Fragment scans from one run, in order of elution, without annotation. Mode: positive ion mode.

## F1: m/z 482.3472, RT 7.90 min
311.2946 = 100; 312.3002 = 20; 133.0853 = 10; 89.0574 = 9; 267.2713 = 6; 239.1528 = 6; 123.1158 = 5; 351.1900 = 4; 463.3996 = 4; 188.1018 = 4; 313.3041 = 4; 87.0419 = 4; 210.1147 = 4; 97.1010 = 3

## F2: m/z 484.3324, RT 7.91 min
311.2951 = 100; 312.2966 = 22; 267.2717 = 11; 133.0869 = 9; 89.0580 = 8; 177.1134 = 6; 109.0988 = 5; 481.3563 = 4; 210.1177 = 4; 81.0690 = 4; 95.0827 = 4; 117.0895 = 4; 421.2379 = 3; 166.0937 = 3

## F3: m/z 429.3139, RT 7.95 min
311.2923 = 100; 89.0580 = 32; 312.2971 = 17; 117.0919 = 13; 133.0870 = 13; 221.1425 = 12; 178.1223 = 11; 135.1068 = 11; 267.2681 = 10; 134.0854 = 10; 249.2626 = 9; 131.0732 = 8; 85.1021 = 7; 95.0861 = 7

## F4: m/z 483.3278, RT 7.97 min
483.3321 = 100; 313.2665 = 12; 480.5532 = 11; 338.3408 = 10; 123.1158 = 9; 143.0842 = 9; 311.3128 = 8; 89.0596 = 7; 95.0847 = 7; 117.0920 = 7; 481.3906 = 7; 113.0590 = 7; 409.7610 = 5; 423.3138 = 5

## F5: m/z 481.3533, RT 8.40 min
481.3511 = 100; 381.3501 = 11; 95.0848 = 9; 368.2420 = 8; 425.2516 = 7; 283.2692 = 7; 97.0639 = 6; 283.1723 = 6; 248.2429 = 6; 478.4166 = 5; 479.5237 = 5; 420.3319 = 4

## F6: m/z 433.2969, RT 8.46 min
98.9832 = 100; 433.2961 = 24; 116.9899 = 19; 431.3436 = 14; 331.1682 = 10; 182.9981 = 9; 198.0044 = 8; 283.2691 = 7; 135.0843 = 7; 415.2929 = 7; 155.0641 = 6; 264.2749 = 6; 374.3598 = 6; 264.1486 = 6

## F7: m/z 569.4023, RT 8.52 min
569.4059 = 100; 117.0909 = 18; 173.1497 = 15; 566.5736 = 10; 81.0315 = 7; 175.1299 = 7; 197.1155 = 5; 228.2034 = 5; 566.4033 = 5; 320.7615 = 5; 567.4194 = 5; 82.0350 = 4; 255.1568 = 4; 451.2627 = 4

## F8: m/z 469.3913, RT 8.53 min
469.3869 = 100; 467.3410 = 18; 467.5374 = 5; 466.5329 = 5; 467.2518 = 3; 133.0853 = 2; 385.7173 = 2; 149.0587 = 2; 85.0971 = 2; 351.3658 = 2; 420.0222 = 2; 319.3078 = 2; 336.0429 = 1; 410.3880 = 1

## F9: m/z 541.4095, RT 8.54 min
541.4078 = 100; 283.2667 = 27; 87.0433 = 12; 539.2698 = 8; 199.1269 = 7; 146.0909 = 6; 142.0301 = 6; 509.3371 = 5; 282.2770 = 5; 328.2021 = 5; 95.0464 = 5; 538.5363 = 5; 284.2956 = 5; 539.3734 = 5

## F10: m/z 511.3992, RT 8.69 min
511.3997 = 100; 508.5439 = 25; 227.1999 = 13; 256.2655 = 9; 509.5570 = 9; 133.0871 = 6; 255.2329 = 6; 493.4164 = 5; 189.0647 = 5; 109.0941 = 5; 311.1578 = 4; 311.2969 = 4; 373.3403 = 4; 228.2267 = 4

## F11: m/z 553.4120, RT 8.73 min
553.4097 = 100; 227.2029 = 8; 311.2919 = 5; 111.0718 = 4; 87.0488 = 4; 269.2113 = 4; 362.2465 = 3; 233.1654 = 3; 360.2882 = 3; 131.0807 = 3; 282.2804 = 3; 500.3621 = 3; 244.1629 = 3; 312.2853 = 3

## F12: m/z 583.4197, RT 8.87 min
583.4218 = 100; 580.4171 = 16; 558.0173 = 15; 581.2683 = 14; 117.0925 = 13; 89.0583 = 12; 255.2356 = 11; 265.1759 = 11; 422.1682 = 10; 133.0854 = 9; 581.4484 = 9; 410.5023 = 8; 305.1961 = 8; 159.1040 = 8

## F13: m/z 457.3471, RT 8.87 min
457.3417 = 100; 109.1014 = 13; 455.3569 = 5; 305.1708 = 5; 165.0266 = 4; 349.2367 = 4; 162.1441 = 4; 337.1628 = 4; 395.2557 = 3; 127.1024 = 3; 455.3274 = 3; 369.2026 = 3; 188.1481 = 3; 409.2177 = 3

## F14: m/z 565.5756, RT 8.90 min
565.5684 = 100; 310.3122 = 82; 282.2784 = 62; 311.3152 = 38; 283.2804 = 36; 299.3053 = 30; 327.3370 = 29; 117.0922 = 23; 281.2931 = 18; 255.2342 = 17; 227.1967 = 17; 115.0727 = 16; 323.1144 = 13; 174.9859 = 12

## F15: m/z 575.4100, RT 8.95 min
117.0901 = 100; 175.1368 = 37; 233.1801 = 27; 227.2071 = 20; 572.4286 = 19; 81.0293 = 18; 118.0956 = 16; 215.1478 = 15; 292.2381 = 12; 371.2433 = 12; 155.0908 = 12; 573.4364 = 12; 234.1755 = 11; 272.2055 = 11

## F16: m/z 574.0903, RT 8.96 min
117.0896 = 100; 175.1295 = 46; 233.1742 = 30; 186.1229 = 18; 313.1974 = 18; 81.0300 = 18; 135.0927 = 18; 429.2331 = 14; 572.0361 = 14; 214.8132 = 14; 558.4731 = 14; 204.1458 = 13; 557.4588 = 13; 146.1185 = 12

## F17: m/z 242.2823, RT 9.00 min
242.2835 = 100; 99.1167 = 10; 85.0996 = 5; 155.1448 = 3; 239.2263 = 3; 240.2448 = 2

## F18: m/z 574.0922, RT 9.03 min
117.0908 = 100; 175.1333 = 65; 215.1428 = 36; 255.2296 = 24; 227.2059 = 24; 81.0299 = 21; 186.1233 = 16; 234.1689 = 15; 572.0258 = 15; 273.1899 = 15; 291.2194 = 15; 244.1685 = 13; 302.1878 = 13; 331.2174 = 12

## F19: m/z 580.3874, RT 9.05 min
580.3925 = 100; 227.1995 = 34; 255.2340 = 27; 117.0899 = 25; 81.0274 = 15; 215.1473 = 12; 447.3076 = 11; 577.9158 = 11; 175.1323 = 11; 578.4180 = 11; 282.2763 = 10; 233.1746 = 10; 243.0824 = 10; 273.1758 = 9

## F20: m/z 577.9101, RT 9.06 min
175.1319 = 100; 117.0900 = 92; 227.2029 = 47; 244.1650 = 31; 186.1224 = 29; 99.0791 = 28; 255.2319 = 27; 81.0300 = 23; 255.1618 = 19; 577.9175 = 17; 341.3140 = 16; 243.0810 = 16; 282.2868 = 16; 233.1715 = 15

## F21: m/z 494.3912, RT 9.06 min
98.9835 = 100; 435.3519 = 32; 267.1711 = 22; 436.3650 = 14; 457.3472 = 9; 255.2329 = 9; 284.2613 = 6; 491.3317 = 6; 133.0910 = 6; 242.2799 = 6; 175.1266 = 6; 492.5505 = 6; 283.1721 = 5; 158.1217 = 4

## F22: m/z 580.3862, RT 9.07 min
580.3910 = 100; 255.2290 = 25; 227.2063 = 19; 175.1343 = 18; 577.9241 = 14; 578.4159 = 13; 310.3116 = 11; 101.0934 = 10; 233.1781 = 10; 215.1454 = 10; 81.0289 = 8; 371.2365 = 8; 133.0880 = 8; 117.0893 = 7

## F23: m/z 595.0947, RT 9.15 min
117.0903 = 100; 233.1754 = 50; 175.1306 = 42; 87.0431 = 36; 186.1248 = 30; 360.2520 = 22; 310.3173 = 22; 99.0796 = 21; 204.1530 = 17; 227.1976 = 17; 173.1194 = 16; 311.3083 = 15; 545.3622 = 14; 291.2160 = 14

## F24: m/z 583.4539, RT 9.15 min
581.4382 = 100; 583.4554 = 64; 175.1375 = 8; 117.0907 = 5; 325.3300 = 4; 117.0582 = 4; 313.2093 = 4; 558.0259 = 4; 247.8309 = 4; 328.3383 = 4; 538.9654 = 4; 102.0949 = 3; 151.0772 = 3; 300.3064 = 3

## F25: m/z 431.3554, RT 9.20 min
98.9836 = 100; 116.9955 = 10; 165.0938 = 10; 431.3543 = 10; 429.2844 = 9; 267.1706 = 4; 402.4083 = 3; 429.3608 = 3; 83.0509 = 3; 137.0621 = 3; 165.0547 = 3; 174.1060 = 3; 189.0917 = 3; 179.1069 = 3

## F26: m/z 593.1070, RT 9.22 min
117.0905 = 100; 175.1339 = 42; 233.1781 = 34; 244.1654 = 32; 81.0319 = 31; 310.3164 = 30; 349.2608 = 25; 195.8066 = 22; 146.1124 = 21; 87.0424 = 15; 311.3148 = 15; 188.1100 = 13; 389.2633 = 13; 523.3875 = 12

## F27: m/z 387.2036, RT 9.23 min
387.2011 = 100; 385.2489 = 23; 314.7862 = 14; 385.2910 = 13; 223.2114 = 12; 84.0886 = 11; 285.1877 = 11; 205.1913 = 8; 241.2319 = 7; 385.3469 = 6; 121.0988 = 6

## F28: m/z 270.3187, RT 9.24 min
270.3181 = 100; 228.2638 = 11; 85.0973 = 7; 203.0249 = 5; 253.1234 = 5

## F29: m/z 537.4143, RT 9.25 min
537.4158 = 100; 282.2809 = 33; 299.3033 = 13; 283.2856 = 13; 281.2966 = 13; 98.9843 = 10; 198.9118 = 9; 223.0756 = 7; 226.2359 = 5; 355.0920 = 5; 87.0420 = 5; 225.0477 = 5; 255.2296 = 5; 133.0869 = 5

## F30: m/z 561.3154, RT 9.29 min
310.3107 = 100; 559.3838 = 88; 282.2771 = 76; 327.3365 = 28; 124.0894 = 20; 299.3051 = 19; 271.2893 = 18; 309.3293 = 16; 559.3465 = 13; 413.3968 = 12; 515.3192 = 12; 145.1003 = 10; 559.5087 = 10; 558.4083 = 10

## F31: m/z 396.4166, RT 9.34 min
396.4199 = 100; 393.2242 = 12; 271.2081 = 9; 349.3045 = 9; 149.1003 = 9; 159.0846 = 8

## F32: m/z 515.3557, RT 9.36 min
515.3525 = 100; 98.9829 = 22; 283.2650 = 18; 469.3290 = 13; 178.9738 = 13; 84.0375 = 13; 436.3689 = 12; 176.9622 = 11; 284.2612 = 10; 513.3607 = 9; 79.0186 = 8; 98.8973 = 8; 418.2146 = 8; 253.2196 = 8

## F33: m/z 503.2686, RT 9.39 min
501.3419 = 100; 256.7679 = 60; 429.0888 = 58; 426.3735 = 52; 284.2647 = 44; 267.1801 = 36; 411.2689 = 36; 443.3287 = 36; 155.0084 = 34; 353.2295 = 34; 501.2981 = 34; 501.5142 = 32

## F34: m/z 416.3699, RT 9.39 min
416.3690 = 100; 151.0754 = 68; 149.0589 = 14; 148.0325 = 11; 177.1089 = 11; 111.1158 = 10; 152.0810 = 8; 167.0856 = 8; 178.1022 = 8; 107.0504 = 7; 247.2060 = 7; 414.3297 = 7; 223.1156 = 6; 227.1973 = 6

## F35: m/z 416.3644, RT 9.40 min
151.0765 = 100; 416.3676 = 72; 191.1059 = 24; 150.0704 = 14; 123.0793 = 13; 152.0786 = 11; 119.0838 = 10; 150.0998 = 9; 219.1325 = 7; 165.0902 = 7; 205.1101 = 7; 164.0838 = 6; 398.3430 = 6; 414.3996 = 6

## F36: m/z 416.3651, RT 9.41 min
416.3646 = 100; 151.0757 = 58; 191.1069 = 11; 152.0815 = 10; 150.0658 = 8; 205.1219 = 8; 177.0889 = 5; 119.0859 = 3; 195.1203 = 3; 219.1380 = 3; 137.0602 = 2; 95.0878 = 2; 175.1497 = 2; 206.1070 = 2

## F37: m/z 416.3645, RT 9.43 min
416.3644 = 100; 151.0742 = 47; 177.0903 = 13; 150.0671 = 12; 191.1060 = 11; 152.0806 = 9; 205.1218 = 6; 388.3348 = 4; 81.0691 = 3; 149.0953 = 3; 219.1366 = 3; 97.0781 = 3; 371.2325 = 2; 331.2708 = 2

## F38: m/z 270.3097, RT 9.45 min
270.3132 = 100; 85.0996 = 7; 90.0560 = 7; 268.2596 = 6; 251.1687 = 5; 196.1715 = 4

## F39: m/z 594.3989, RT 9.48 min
594.4043 = 100; 310.3096 = 27; 327.3432 = 13; 592.4180 = 12; 227.2021 = 11; 311.2949 = 8; 309.3293 = 8; 280.3043 = 7; 591.9169 = 6; 87.0444 = 6; 283.2583 = 6; 311.2687 = 6; 592.5135 = 6; 255.2293 = 6

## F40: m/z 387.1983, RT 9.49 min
387.1994 = 100; 385.2541 = 16; 327.2090 = 11; 126.1027 = 8; 226.0552 = 7; 385.3426 = 6; 225.0398 = 5; 107.9638 = 5

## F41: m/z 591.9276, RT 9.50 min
310.3133 = 100; 591.9206 = 71; 227.1984 = 46; 283.2655 = 41; 589.4230 = 38; 589.3450 = 38; 311.3035 = 31; 589.5239 = 31; 589.3939 = 28; 327.3356 = 25; 312.3081 = 22; 588.4016 = 21; 475.2387 = 20; 135.0986 = 19

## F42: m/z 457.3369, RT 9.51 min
455.3333 = 100; 411.2655 = 85; 161.1290 = 60; 290.1521 = 53; 190.9092 = 48; 152.0782 = 41; 186.1408 = 41; 426.2535 = 41; 411.3948 = 40; 437.2248 = 40; 275.2361 = 38; 278.2220 = 38; 119.0785 = 34; 265.1558 = 31

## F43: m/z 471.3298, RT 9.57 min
471.3280 = 100; 468.3559 = 11; 229.1297 = 10; 469.3875 = 10; 427.2733 = 7; 284.1684 = 7; 201.0727 = 6; 368.3353 = 6; 190.1637 = 6; 191.1786 = 6; 184.1498 = 5; 266.1364 = 5; 289.1382 = 5; 245.1383 = 4

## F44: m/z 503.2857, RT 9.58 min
503.2816 = 100; 457.2833 = 15; 133.1086 = 13; 501.3622 = 11; 445.2456 = 8; 284.2751 = 6; 305.1782 = 6; 500.3775 = 6; 89.0415 = 6; 139.0756 = 5; 313.1905 = 5; 353.2357 = 5; 501.2926 = 5; 141.0723 = 4

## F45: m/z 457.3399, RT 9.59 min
457.3363 = 100; 289.2828 = 10; 80.9487 = 9; 298.7673 = 9; 227.1968 = 8; 239.2514 = 8; 383.2130 = 7; 399.2676 = 7; 95.0841 = 6

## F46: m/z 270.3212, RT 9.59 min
85.1037 = 100; 230.1328 = 45; 160.0889 = 33

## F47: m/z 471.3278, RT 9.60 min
471.3295 = 100; 236.2539 = 10; 283.1733 = 7; 231.2519 = 6; 251.0466 = 6; 282.1142 = 5; 353.2826 = 5; 135.1182 = 5; 463.1416 = 5; 468.4512 = 5; 119.0857 = 5; 140.9994 = 5; 347.6624 = 4; 468.4184 = 4

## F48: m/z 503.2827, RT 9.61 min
503.2835 = 100; 457.2861 = 14; 501.2788 = 13; 501.3246 = 12; 501.3766 = 8; 117.0895 = 5; 330.2791 = 5; 458.2758 = 4; 427.3551 = 4; 458.7286 = 4; 500.3448 = 4

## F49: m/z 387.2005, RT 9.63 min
387.1967 = 100; 385.2549 = 33; 341.1750 = 9; 366.6600 = 9; 359.3819 = 8; 339.3486 = 8; 97.0995 = 7; 283.1403 = 7; 385.3520 = 5

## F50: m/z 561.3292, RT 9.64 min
559.3781 = 100; 561.3272 = 75; 124.0846 = 12; 282.2789 = 8; 515.3334 = 8; 262.2283 = 7; 125.0925 = 6; 381.0478 = 5; 491.3873 = 5; 532.2840 = 5; 310.2733 = 5; 103.0751 = 4; 283.2328 = 4; 466.3933 = 4

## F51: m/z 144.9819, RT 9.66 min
121.9652 = 100; 131.9605 = 19; 144.9808 = 17; 123.9702 = 7

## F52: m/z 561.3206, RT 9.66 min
559.3825 = 100; 124.0894 = 22; 310.3109 = 14; 282.2742 = 12; 559.5236 = 10; 299.3061 = 9; 157.1207 = 8; 517.3423 = 8; 283.2635 = 8; 282.2361 = 7; 413.2994 = 7; 87.0452 = 7; 516.1726 = 7; 515.3138 = 7

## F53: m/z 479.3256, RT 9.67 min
98.9838 = 100; 479.3261 = 44; 435.3617 = 21; 267.1744 = 19; 116.9931 = 13; 436.3631 = 10; 85.1023 = 7; 87.0415 = 6; 124.9348 = 6; 100.9890 = 6; 227.1989 = 5; 476.4262 = 5; 171.1157 = 5; 117.0974 = 5

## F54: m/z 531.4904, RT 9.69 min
531.4855 = 100; 256.2709 = 11; 252.1683 = 9; 187.1125 = 8; 367.1116 = 8; 283.2632 = 8; 248.2009 = 8; 529.2901 = 7; 249.1317 = 7; 352.3578 = 7; 81.0266 = 6; 379.8059 = 6; 450.9880 = 6; 488.5039 = 6

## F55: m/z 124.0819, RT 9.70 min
83.0615 = 100

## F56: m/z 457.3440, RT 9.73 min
457.3430 = 100; 109.1002 = 8; 380.4187 = 8; 455.4642 = 8; 454.5188 = 7; 138.0070 = 6; 223.1201 = 6; 455.3921 = 6; 151.1435 = 6; 399.3124 = 5

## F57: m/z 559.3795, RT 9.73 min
559.3847 = 100; 124.0875 = 40; 411.2622 = 12; 87.0433 = 11; 227.2018 = 11; 124.0568 = 9; 515.3146 = 7; 516.3226 = 7; 262.1716 = 6; 255.2329 = 6; 556.8898 = 5; 513.3598 = 5; 553.3971 = 5; 536.3665 = 5

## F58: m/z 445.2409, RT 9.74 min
445.2424 = 100; 443.3257 = 23; 399.2332 = 16; 359.0230 = 9; 275.0555 = 8; 133.9685 = 8; 281.1420 = 8; 117.0902 = 7; 399.9009 = 7; 119.0826 = 6; 387.1231 = 6; 216.0945 = 6; 341.1865 = 6; 357.1853 = 6

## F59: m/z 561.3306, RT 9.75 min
561.3233 = 100; 559.3849 = 78; 124.0849 = 42; 559.5204 = 22; 515.3120 = 17; 310.3143 = 14; 282.2815 = 12; 559.7671 = 10; 558.3896 = 9; 557.2101 = 8; 394.3261 = 8; 183.0551 = 7; 458.2722 = 7; 249.2512 = 6

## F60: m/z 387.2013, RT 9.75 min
387.1977 = 100; 385.2713 = 19; 341.1920 = 15; 385.2169 = 11; 244.1068 = 9; 381.4633 = 9; 133.0841 = 7; 283.1527 = 6; 149.1261 = 6

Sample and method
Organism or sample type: Homo sapiens
MS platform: maXis
Preparation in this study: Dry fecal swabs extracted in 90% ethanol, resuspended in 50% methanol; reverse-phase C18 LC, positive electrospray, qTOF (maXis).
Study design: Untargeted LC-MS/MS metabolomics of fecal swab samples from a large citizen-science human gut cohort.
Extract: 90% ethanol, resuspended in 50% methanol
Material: feces
Clinical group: healthy
Title: AmericanGut3K dataset
